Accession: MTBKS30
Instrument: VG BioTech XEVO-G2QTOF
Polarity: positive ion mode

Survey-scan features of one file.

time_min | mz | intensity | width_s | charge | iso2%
3.34 | 396.258 | 1.2e2 | 2 | - | -
3.34 | 157.051 | 3.4e2 | 4 | - | -
3.34 | 393.072 | 2.9e2 | 3 | - | -
3.34 | 949.249 | 2.2e2 | 2 | - | -
3.34 | 129.053 | 1.6e2 | 3 | - | -
3.35 | 389.160 | 2.5e2 | 2 | - | -
3.35 | 157.048 | 2.5e2 | 3 | - | -
3.35 | 197.121 | 1.8e2 | 1 | - | -
3.35 | 175.060 | 1.6e2 | 4 | - | -
3.35 | 173.126 | 1.6e2 | 2 | - | -
3.35 | 429.037 | 1.2e2 | 1 | - | -
3.35 | 374.081 | 1.8e2 | 2 | - | -
3.35 | 178.058 | 1.5e2 | 3 | - | -
3.35 | 153.126 | 1.5e2 | 4 | - | -
3.35 | 199.131 | 1.4e2 | 2 | - | -
3.35 | 949.281 | 1.8e2 | 2 | - | -
3.35 | 113.962 | 1.7e2 | 3 | - | -
3.35 | 757.236 | 1.4e2 | 2 | - | -
3.36 | 395.077 | 2.9e2 | 1 | - | -
3.36 | 154.992 | 1.8e2 | 2 | - | -
3.36 | 127.111 | 1.6e2 | 3 | - | -
3.36 | 199.990 | 1.3e2 | 2 | - | -
3.36 | 171.137 | 3.4e2 | 3 | - | -
3.36 | 173.131 | 3.0e2 | 4 | - | -
3.36 | 197.117 | 2.4e2 | 2 | - | -
3.36 | 155.141 | 1.3e2 | 2 | - | -
3.37 | 179.033 | 2.3e2 | 3 | - | -
3.37 | 133.102 | 2.1e2 | 2 | - | -
3.37 | 202.948 | 2.0e2 | 4 | - | -
3.37 | 111.982 | 2.0e2 | 1 | - | -
3.37 | 185.121 | 1.3e2 | 2 | - | -
3.38 | 182.984 | 3.0e2 | 2 | - | -
3.38 | 377.138 | 2.2e2 | 2 | - | -
3.38 | 419.690 | 1.8e2 | 2 | - | -
3.38 | 171.100 | 1.6e2 | 3 | - | -
3.38 | 167.102 | 1.6e2 | 2 | - | -
3.39 | 393.055 | 1.3e2 | 2 | - | -
3.39 | 434.267 | 2.0e2 | 2 | - | -
3.40 | 245.186 | 2.3e2 | 3 | - | -
3.40 | 183.096 | 1.7e2 | 2 | - | -
3.40 | 428.169 | 1.6e2 | 2 | - | -
3.41 | 240.162 | 2.6e2 | 2 | - | -
3.41 | 434.292 | 1.3e2 | 2 | - | -
3.41 | 191.141 | 4.1e2 | 3 | - | -
3.41 | 757.228 | 2.0e2 | 2 | - | -
3.41 | 154.991 | 1.8e2 | 7 | - | -
3.41 | 183.101 | 1.8e2 | 10 | - | -
3.41 | 425.528 | 1.2e2 | 1 | - | -
3.42 | 147.119 | 1.7e2 | 2 | - | -
3.42 | 164.042 | 2.0e2 | 1 | - | -
3.42 | 528.285 | 1.7e2 | 2 | - | -
3.42 | 190.957 | 1.6e2 | 2 | - | -
3.42 | 151.110 | 2.1e2 | 3 | - | -
3.43 | 130.966 | 3.8e2 | 8 | - | -
3.43 | 240.157 | 3.7e2 | 2 | - | -
3.43 | 177.056 | 3.4e2 | 4 | - | -
3.43 | 199.988 | 2.3e2 | 1 | - | -
3.43 | 627.152 | 2.2e2 | 3 | - | -
3.43 | 111.017 | 1.6e2 | 2 | - | -
3.43 | 319.046 | 2.0e2 | 2 | - | -
3.43 | 153.088 | 1.2e2 | 1 | - | -
3.43 | 147.045 | 3.0e2 | 3 | - | -
3.43 | 171.992 | 2.8e2 | 5 | - | -
3.43 | 111.985 | 1.7e2 | 3 | - | -
3.44 | 141.957 | 1.7e2 | 10 | - | -
3.44 | 757.218 | 1.2e2 | 2 | - | -
3.44 | 169.976 | 2.8e2 | 2 | - | -
3.44 | 127.075 | 2.0e2 | 1 | - | -
3.44 | 141.091 | 1.5e2 | 4 | - | -
3.44 | 129.019 | 1.2e2 | 2 | - | -
3.44 | 153.125 | 1.5e2 | 4 | - | -
3.44 | 89.507 | 1.3e2 | 2 | - | -
3.45 | 430.228 | 2.7e2 | 4 | - | -
3.45 | 113.060 | 1.2e2 | 6 | - | -
3.45 | 225.149 | 3.5e2 | 5 | - | -
3.45 | 216.123 | 3.3e2 | 5 | - | -
3.45 | 451.167 | 2.7e2 | 3 | - | -
3.45 | 451.147 | 1.5e2 | 3 | - | -
3.45 | 95.084 | 1.3e2 | 5 | - | -
3.45 | 357.101 | 1.2e2 | 3 | - | -
3.46 | 161.131 | 2.7e2 | 5 | - | -
3.46 | 158.003 | 1.7e2 | 3 | - | -
3.49 | 387.200 | 3.6e2 | 4 | - | -
3.49 | 202.951 | 3.0e2 | 6 | - | -
3.49 | 163.111 | 2.8e2 | 4 | - | -
3.49 | 135.114 | 1.6e2 | 4 | - | -
3.49 | 123.080 | 1.2e2 | 6 | - | -
3.49 | 182.981 | 1.3e2 | 4 | - | -
3.50 | 499.207 | 2.2e2 | 2 | - | -
3.50 | 223.134 | 1.4e2 | 2 | - | -
3.50 | 517.133 | 1.2e2 | 7 | - | -
3.51 | 499.190 | 3.8e2 | 3 | - | -
3.51 | 107.087 | 1.5e2 | 4 | - | -
3.51 | 137.096 | 3.9e2 | 4 | - | -
3.51 | 169.979 | 3.2e2 | 5 | - | -
3.52 | 112.019 | 2.5e2 | 2 | - | -
3.53 | 157.999 | 1.6e2 | 4 | - | -
3.53 | 133.102 | 1.3e2 | 6 | - | -
3.53 | 186.957 | 2.6e2 | 4 | - | -
3.53 | 190.958 | 1.5e2 | 3 | - | -
3.54 | 387.203 | 1.3e2 | 3 | - | -
3.54 | 127.076 | 2.1e2 | 2 | - | -
3.54 | 171.995 | 1.4e2 | 4 | - | -
3.54 | 130.047 | 1.3e2 | 3 | - | -
3.55 | 184.987 | 1.3e2 | 3 | - | -
3.56 | 179.070 | 1.6e2 | 1 | - | -
3.56 | 308.097 | 1.2e2 | 2 | - | -
3.57 | 406.525 | 1.4e2 | 2 | - | -
3.57 | 159.965 | 1.2e2 | 4 | - | -
3.57 | 225.146 | 1.5e2 | 1 | - | -
3.57 | 169.087 | 1.4e2 | 3 | - | -
3.58 | 421.146 | 3.2e2 | 3 | - | -
3.58 | 189.128 | 1.7e2 | 2 | - | -
3.59 | 224.168 | 2.1e2 | 1 | - | -
3.59 | 130.968 | 2.9e2 | 4 | - | -
3.59 | 177.053 | 2.4e2 | 2 | - | -
3.59 | 102.034 | 1.2e2 | 2 | - | -
3.60 | 169.975 | 2.4e2 | 3 | - | -
3.61 | 167.107 | 2.4e2 | 1 | - | -
3.61 | 224.159 | 2.2e2 | 3 | - | -
3.62 | 202.953 | 1.7e2 | 7 | - | -
3.62 | 183.098 | 1.5e2 | 5 | - | -
3.62 | 387.203 | 1.4e2 | 2 | - | -
3.65 | 181.052 | 1.2e2 | 3 | - | -
3.65 | 325.070 | 3.8e2 | 4 | - | -
3.65 | 186.955 | 2.5e2 | 2 | - | -
3.65 | 182.982 | 2.0e2 | 2 | - | -
3.65 | 153.129 | 1.4e2 | 2 | - | -
3.65 | 128.951 | 3.2e2 | 6 | - | -
3.65 | 384.215 | 3.0e2 | 1 | - | -
3.65 | 141.960 | 1.8e2 | 5 | - | -
3.66 | 384.224 | 3.0e2 | 4 | - | -
3.66 | 158.004 | 2.1e2 | 3 | - | -
3.66 | 236.183 | 1.6e2 | 3 | - | -
3.66 | 177.114 | 1.4e2 | 4 | - | -
3.66 | 156.964 | 1.3e2 | 4 | - | -
3.66 | 517.128 | 3.3e2 | 1 | - | -
3.66 | 375.070 | 2.0e2 | 1 | - | -
3.66 | 293.103 | 1.9e2 | 1 | - | -
3.66 | 535.149 | 1.7e2 | 1 | - | -
3.66 | 188.955 | 1.3e2 | 4 | - | -
3.67 | 182.978 | 1.8e2 | 3 | - | -
3.67 | 330.188 | 4.0e2 | 2 | - | -
3.67 | 373.068 | 4.1e2 | 2 | - | -
3.67 | 154.990 | 2.4e2 | 5 | - | -
3.67 | 199.986 | 2.1e2 | 2 | - | -
3.67 | 186.960 | 1.8e2 | 2 | - | -
3.67 | 378.133 | 1.4e2 | 1 | - | -
3.68 | 333.196 | 2.1e2 | 2 | - | -
3.68 | 181.116 | 1.6e2 | 2 | - | -
3.68 | 130.011 | 1.4e2 | 2 | - | -
3.68 | 171.138 | 1.6e2 | 3 | - | -
3.68 | 535.154 | 1.4e2 | 2 | - | -
3.68 | 181.120 | 1.2e2 | 4 | - | -
3.69 | 158.000 | 1.6e2 | 1 | - | -
3.69 | 183.103 | 1.5e2 | 3 | - | -
3.69 | 169.976 | 3.8e2 | 5 | - | -
3.69 | 167.104 | 1.4e2 | 3 | - | -
3.69 | 473.236 | 1.5e2 | 2 | - | -
3.69 | 501.187 | 1.3e2 | 1 | - | -
3.69 | 153.130 | 1.8e2 | 2 | - | -
3.69 | 149.932 | 1.3e2 | 2 | - | -
3.70 | 235.181 | 3.8e2 | 1 | - | -
3.70 | 172.100 | 1.2e2 | 1 | - | -
3.70 | 147.932 | 1.3e2 | 2 | - | -
3.70 | 141.095 | 1.2e2 | 1 | - | -
3.71 | 169.123 | 1.8e2 | 1 | - | -
3.71 | 148.062 | 1.6e2 | 1 | - | -
3.71 | 165.089 | 1.2e2 | 3 | - | -
3.71 | 330.195 | 2.6e2 | 1 | - | -
3.71 | 207.137 | 2.1e2 | 3 | - | -
3.71 | 158.003 | 1.9e2 | 3 | - | -
3.71 | 293.099 | 1.2e2 | 1 | - | -
3.71 | 113.964 | 1.2e2 | 1 | - | -
3.71 | 216.124 | 3.5e2 | 5 | - | -
3.71 | 182.985 | 2.5e2 | 1 | - | -
3.71 | 199.993 | 1.6e2 | 1 | - | -
3.71 | 389.213 | 1.5e2 | 2 | - | -
3.72 | 141.959 | 1.3e2 | 4 | - | -
3.72 | 436.153 | 1.3e2 | 2 | - | -
3.72 | 171.993 | 1.6e2 | 4 | - | -
3.72 | 330.187 | 1.3e2 | 2 | - | -
3.72 | 549.178 | 2.1e2 | 2 | - | -
3.72 | 216.118 | 1.8e2 | 3 | - | -
3.72 | 128.108 | 1.7e2 | 2 | - | -
3.72 | 159.961 | 1.6e2 | 2 | - | -
3.72 | 221.116 | 1.2e2 | 3 | - | -
3.73 | 373.068 | 3.3e2 | 1 | - | -
3.73 | 181.123 | 1.8e2 | 4 | - | -
3.73 | 171.990 | 2.9e2 | 2 | - | -
3.73 | 202.950 | 2.4e2 | 3 | - | -
3.74 | 102.034 | 1.5e2 | 0 | - | -
3.74 | 372.204 | 1.4e2 | 1 | - | -
3.74 | 127.076 | 1.2e2 | 2 | - | -
3.74 | 933.266 | 3.7e2 | 4 | 1 | -
3.74 | 387.205 | 1.7e2 | 3 | - | -
3.74 | 191.141 | 2.5e2 | 3 | - | -
3.76 | 365.138 | 3.1e2 | 4 | - | -
3.76 | 154.988 | 2.0e2 | 2 | - | -
3.76 | 225.150 | 1.8e2 | 2 | - | -
3.76 | 934.254 | 1.4e2 | 3 | - | -
3.77 | 295.095 | 2.9e2 | 2 | - | -
3.77 | 207.137 | 2.5e2 | 2 | - | -
3.77 | 211.131 | 1.5e2 | 3 | - | -
3.77 | 253.145 | 1.5e2 | 1 | - | -
3.77 | 137.095 | 3.3e2 | 3 | - | -
3.77 | 448.101 | 2.4e2 | 3 | - | -
3.77 | 425.151 | 1.9e2 | 2 | - | -
3.77 | 549.176 | 1.7e2 | 2 | - | -
3.78 | 189.125 | 2.0e2 | 2 | - | -
3.79 | 440.248 | 2.7e2 | 3 | - | -
3.79 | 295.109 | 1.9e2 | 3 | - | -
3.79 | 155.103 | 1.9e2 | 1 | - | -
3.79 | 308.092 | 1.4e2 | 2 | - | -
3.80 | 153.126 | 2.0e2 | 4 | - | -
3.80 | 209.115 | 1.2e2 | 3 | - | -
3.80 | 175.147 | 1.2e2 | 5 | - | -
3.81 | 110.022 | 1.8e2 | 3 | - | -
3.81 | 164.070 | 1.7e2 | 4 | - | -
3.81 | 141.091 | 1.7e2 | 5 | - | -
3.81 | 211.135 | 1.6e2 | 3 | - | -
3.81 | 171.147 | 1.4e2 | 3 | - | -
3.84 | 186.956 | 3.0e2 | 4 | - | -
3.84 | 102.032 | 2.0e2 | 3 | - | -
3.84 | 158.001 | 1.7e2 | 2 | - | -
3.84 | 155.110 | 1.5e2 | 4 | - | -
3.84 | 963.273 | 1.5e2 | 3 | - | -
3.84 | 135.117 | 1.4e2 | 3 | - | -
3.84 | 127.111 | 1.2e2 | 2 | - | -
3.84 | 182.985 | 1.7e2 | 4 | - | -
3.84 | 567.181 | 3.6e2 | 3 | - | -
3.84 | 169.982 | 2.6e2 | 3 | - | -
3.84 | 181.120 | 1.9e2 | 4 | - | -
3.84 | 113.962 | 1.7e2 | 4 | - | -
3.84 | 154.158 | 1.3e2 | 1 | - | -
3.84 | 235.183 | 1.2e2 | 3 | - | -
3.85 | 405.133 | 1.4e2 | 1 | - | -
3.85 | 159.966 | 1.2e2 | 3 | - | -
3.85 | 227.162 | 1.7e2 | 7 | - | -
3.85 | 233.116 | 2.2e2 | 4 | - | -
3.85 | 112.014 | 1.7e2 | 1 | - | -
3.85 | 241.144 | 1.4e2 | 2 | - | -
3.85 | 111.080 | 1.4e2 | 3 | - | -
3.85 | 169.122 | 1.3e2 | 4 | - | -
3.86 | 202.949 | 1.6e2 | 8 | - | -
3.86 | 158.007 | 1.4e2 | 2 | - | -
3.86 | 130.966 | 4.0e2 | 9 | - | -
3.86 | 225.150 | 2.6e2 | 3 | - | -
3.86 | 207.134 | 2.0e2 | 4 | - | -
3.86 | 163.111 | 2.0e2 | 2 | - | -
3.86 | 183.100 | 1.5e2 | 9 | - | -
3.86 | 128.952 | 3.0e2 | 2 | - | -
3.86 | 233.121 | 2.0e2 | 5 | - | -
3.86 | 123.081 | 1.8e2 | 4 | - | -
3.86 | 182.989 | 1.4e2 | 4 | - | -
3.86 | 235.176 | 1.4e2 | 5 | - | -
3.87 | 175.076 | 1.7e2 | 4 | - | -
3.87 | 151.111 | 1.2e2 | 1 | - | -
3.88 | 207.138 | 2.7e2 | 4 | - | -
3.88 | 147.932 | 1.3e2 | 3 | - | -
3.89 | 665.085 | 2.0e2 | 5 | 1 | -
3.89 | 450.122 | 1.4e2 | 5 | - | -
3.89 | 184.984 | 1.4e2 | 3 | - | -
3.90 | 630.132 | 2.0e2 | 4 | - | -
3.90 | 345.574 | 2.0e2 | 5 | - | -
3.90 | 1223.310 | 1.5e2 | 2 | - | -
3.90 | 412.219 | 1.4e2 | 2 | - | -
3.92 | 1275.214 | 2.4e2 | 5 | - | -
3.92 | 630.646 | 1.8e2 | 3 | - | -
3.92 | 664.059 | 1.5e2 | 5 | - | -
3.92 | 85.027 | 1.4e2 | 5 | - | -
3.93 | 649.099 | 2.7e2 | 7 | - | -
3.93 | 129.055 | 2.2e2 | 3 | - | -
3.93 | 1274.204 | 1.9e2 | 4 | - | -
3.93 | 519.030 | 1.8e2 | 5 | - | -
3.93 | 664.090 | 1.6e2 | 4 | - | -
3.93 | 1275.252 | 1.2e2 | 7 | - | -
3.94 | 163.131 | 3.3e2 | 4 | - | -
3.94 | 199.135 | 1.3e2 | 6 | - | -
3.95 | 398.180 | 1.5e2 | 7 | - | -
3.99 | 154.988 | 1.3e2 | 8 | - | -
3.99 | 234.074 | 1.3e2 | 4 | - | -
4.00 | 110.019 | 4.0e2 | 3 | - | -
4.00 | 503.201 | 1.8e2 | 2 | - | -
4.00 | 156.965 | 1.2e2 | 4 | - | -
4.00 | 159.964 | 1.4e2 | 2 | - | -
4.01 | 612.150 | 3.2e2 | 2 | - | -
4.01 | 219.100 | 1.3e2 | 4 | - | -
4.01 | 311.128 | 1.2e2 | 5 | - | -
4.01 | 158.004 | 1.3e2 | 11 | - | -
4.01 | 141.959 | 1.4e2 | 2 | - | -
4.02 | 226.178 | 3.9e2 | 2 | - | -
4.02 | 206.080 | 2.4e2 | 1 | - | -
4.02 | 209.153 | 1.8e2 | 4 | - | -
4.02 | 102.033 | 1.2e2 | 4 | - | -
4.02 | 251.181 | 1.2e2 | 2 | - | -
4.03 | 219.107 | 1.5e2 | 2 | - | -
4.03 | 810.349 | 1.4e2 | 1 | - | -
4.03 | 165.091 | 1.2e2 | 2 | - | -
4.03 | 169.084 | 1.6e2 | 1 | - | -
4.03 | 169.976 | 4.0e2 | 3 | - | -
4.03 | 182.984 | 2.1e2 | 2 | - | -
4.03 | 197.115 | 1.3e2 | 5 | - | -
4.04 | 171.993 | 2.1e2 | 16 | - | -
4.04 | 141.956 | 1.2e2 | 3 | - | -
4.04 | 128.950 | 3.2e2 | 2 | - | -
4.04 | 116.069 | 2.3e2 | 2 | - | -
4.04 | 112.017 | 2.3e2 | 2 | - | -
4.04 | 486.227 | 1.8e2 | 3 | - | -
4.04 | 181.124 | 1.9e2 | 11 | - | -
4.04 | 202.953 | 1.2e2 | 5 | - | -
4.05 | 226.183 | 3.7e2 | 2 | - | -
4.05 | 129.128 | 2.7e2 | 2 | - | -
4.05 | 181.121 | 2.5e2 | 2 | - | -
4.05 | 184.983 | 1.4e2 | 2 | - | -
4.05 | 358.222 | 3.5e2 | 3 | - | -
4.05 | 167.109 | 1.6e2 | 1 | - | -
4.05 | 130.968 | 3.2e2 | 1 | - | -
4.05 | 179.105 | 1.8e2 | 3 | - | -
4.05 | 486.236 | 1.5e2 | 1 | - | -
4.05 | 158.000 | 1.4e2 | 1 | - | -
4.05 | 111.116 | 1.4e2 | 2 | - | -
4.06 | 163.038 | 2.9e2 | 2 | - | -
4.06 | 207.138 | 2.2e2 | 7 | - | -
4.06 | 183.196 | 2.1e2 | 2 | - | -
4.06 | 147.931 | 1.9e2 | 3 | - | -
4.06 | 199.986 | 1.7e2 | 1 | - | -
4.06 | 812.355 | 1.5e2 | 1 | - | -
4.06 | 201.112 | 1.5e2 | 3 | - | -
4.07 | 309.123 | 1.2e2 | 7 | - | -
4.08 | 633.107 | 3.2e2 | 7 | - | -
4.09 | 398.182 | 1.2e2 | 6 | - | -
4.10 | 209.152 | 2.9e2 | 5 | - | -
4.10 | 614.135 | 2.9e2 | 7 | - | -
4.10 | 611.149 | 1.3e2 | 6 | - | -
4.11 | 209.156 | 2.1e2 | 6 | - | -
4.14 | 186.959 | 2.2e2 | 7 | - | -
4.15 | 128.953 | 2.0e2 | 9 | - | -
4.15 | 839.310 | 1.7e2 | 3 | - | -
4.19 | 614.146 | 3.0e2 | 4 | - | -
4.19 | 129.054 | 1.6e2 | 12 | - | -
4.20 | 317.059 | 3.3e2 | 5 | - | -
4.20 | 503.023 | 2.4e2 | 4 | - | -
4.20 | 617.149 | 1.7e2 | 4 | - | -
4.21 | 649.093 | 2.4e2 | 6 | - | -
4.21 | 1242.235 | 2.3e2 | 4 | 1 | -
4.21 | 317.563 | 2.3e2 | 5 | - | -
4.24 | 625.172 | 1.7e2 | 4 | - | -
4.24 | 435.165 | 2.3e2 | 4 | - | -
4.24 | 186.954 | 2.3e2 | 3 | - | -
4.25 | 169.982 | 1.6e2 | 4 | - | -
4.25 | 405.128 | 1.6e2 | 4 | - | -
4.28 | 592.285 | 2.3e2 | 4 | - | -
4.28 | 593.295 | 1.5e2 | 3 | - | -
4.28 | 199.992 | 1.5e2 | 4 | - | -
4.28 | 611.169 | 1.4e2 | 6 | - | -
4.28 | 102.034 | 1.2e2 | 4 | - | -
4.28 | 225.150 | 1.5e2 | 6 | - | -
4.29 | 149.931 | 1.7e2 | 3 | - | -
4.29 | 179.106 | 1.5e2 | 4 | - | -
4.29 | 255.159 | 2.4e2 | 2 | - | -
4.29 | 373.134 | 1.7e2 | 5 | - | -
4.30 | 610.292 | 2.1e2 | 3 | - | -
4.30 | 592.299 | 2.6e2 | 4 | - | -
4.30 | 610.305 | 2.3e2 | 2 | - | -
4.30 | 185.081 | 1.2e2 | 3 | - | -
4.31 | 398.176 | 1.8e2 | 1 | - | -
4.31 | 695.300 | 1.6e2 | 4 | - | -
4.31 | 342.639 | 1.5e2 | 2 | - | -
4.31 | 158.002 | 2.2e2 | 3 | - | -
4.31 | 341.137 | 1.5e2 | 3 | - | -
4.31 | 202.951 | 1.4e2 | 6 | - | -
4.31 | 372.210 | 1.4e2 | 2 | - | -
4.31 | 181.123 | 1.3e2 | 2 | - | -
4.32 | 224.165 | 1.4e2 | 1 | - | -
4.32 | 199.986 | 1.3e2 | 4 | - | -
4.32 | 181.127 | 1.7e2 | 3 | - | -
4.32 | 125.097 | 1.6e2 | 3 | - | -
4.32 | 184.983 | 1.4e2 | 2 | - | -
4.33 | 235.133 | 1.5e2 | 2 | - | -
4.33 | 141.958 | 1.5e2 | 5 | - | -
4.33 | 963.288 | 1.2e2 | 1 | - | -
4.33 | 475.220 | 1.4e2 | 2 | - | -
4.34 | 112.017 | 2.5e2 | 9 | - | -
4.34 | 195.138 | 2.3e2 | 1 | - | -
4.34 | 199.990 | 2.1e2 | 2 | - | -
4.34 | 595.381 | 2.0e2 | 3 | 1 | -
4.34 | 223.131 | 1.4e2 | 3 | - | -
4.34 | 610.314 | 1.4e2 | 2 | - | -
4.34 | 267.167 | 1.5e2 | 1 | - | -
4.34 | 90.506 | 1.4e2 | 3 | - | -
4.35 | 405.141 | 2.6e2 | 4 | - | -
4.35 | 405.117 | 2.2e2 | 3 | - | -
4.35 | 197.121 | 1.7e2 | 3 | - | -
4.35 | 372.208 | 1.4e2 | 2 | - | -
4.35 | 139.111 | 1.4e2 | 3 | - | -
4.36 | 405.126 | 4.1e2 | 3 | - | -
4.37 | 173.130 | 2.0e2 | 3 | - | -
4.37 | 417.268 | 1.6e2 | 1 | - | -
4.37 | 292.156 | 1.2e2 | 3 | - | -
